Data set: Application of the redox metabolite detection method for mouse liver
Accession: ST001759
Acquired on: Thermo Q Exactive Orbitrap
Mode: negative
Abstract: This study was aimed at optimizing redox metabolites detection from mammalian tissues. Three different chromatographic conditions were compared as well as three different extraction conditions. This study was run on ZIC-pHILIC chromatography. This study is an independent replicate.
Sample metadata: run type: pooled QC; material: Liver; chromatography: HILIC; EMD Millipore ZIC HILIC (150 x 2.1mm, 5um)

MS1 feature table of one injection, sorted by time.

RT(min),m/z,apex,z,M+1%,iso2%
19.94,199.134,1.5e4,-,-,-
19.97,522.806,3.3e4,-,-,-
19.97,352.865,2.3e4,-,-,-
19.97,125.061,2.2e4,-,-,-
19.97,116.080,2.1e4,-,-,-
19.97,422.858,2.0e4,-,-,-
19.97,114.020,1.7e4,-,-,-
19.97,126.020,1.6e4,-,-,-
19.97,179.056,1.5e4,-,-,-
19.99,272.883,5.8e4,-,-,-
19.99,449.834,2.0e4,-,-,-
19.99,343.871,1.9e4,-,-,-
19.99,166.023,1.8e4,-,-,-
19.99,196.904,1.6e4,-,-,-
19.99,139.077,1.5e4,-,-,-
20.02,516.788,1.8e4,-,-,-
20.02,141.056,1.5e4,-,-,-
20.04,236.174,1.8e4,-,-,-
20.04,405.847,1.7e4,-,-,-
20.04,428.860,1.5e4,-,-,-
20.04,139.040,1.5e4,-,-,-
20.07,456.835,4.0e4,-,-,-
20.07,372.861,2.2e4,-,-,-
20.07,192.911,2.1e4,-,-,-
20.07,187.061,1.6e4,-,-,-
20.07,125.097,1.5e4,-,-,-
20.10,416.842,8.4e4,-,-,-
20.10,410.825,4.0e4,-,-,-
20.10,450.817,2.8e4,-,-,-
20.10,157.051,1.8e4,-,-,-
20.10,113.036,1.5e4,-,-,-
20.12,314.886,2.0e4,-,-,-
20.12,562.800,2.0e4,-,-,-
20.12,328.888,1.7e4,-,-,-
20.12,336.869,1.7e4,-,-,-
20.12,201.113,1.6e4,-,-,-
20.15,363.860,1.8e4,-,-,-
20.15,356.884,1.5e4,-,-,-
20.17,93.019,2.5e4,-,-,-
20.17,159.103,2.1e4,-,-,-
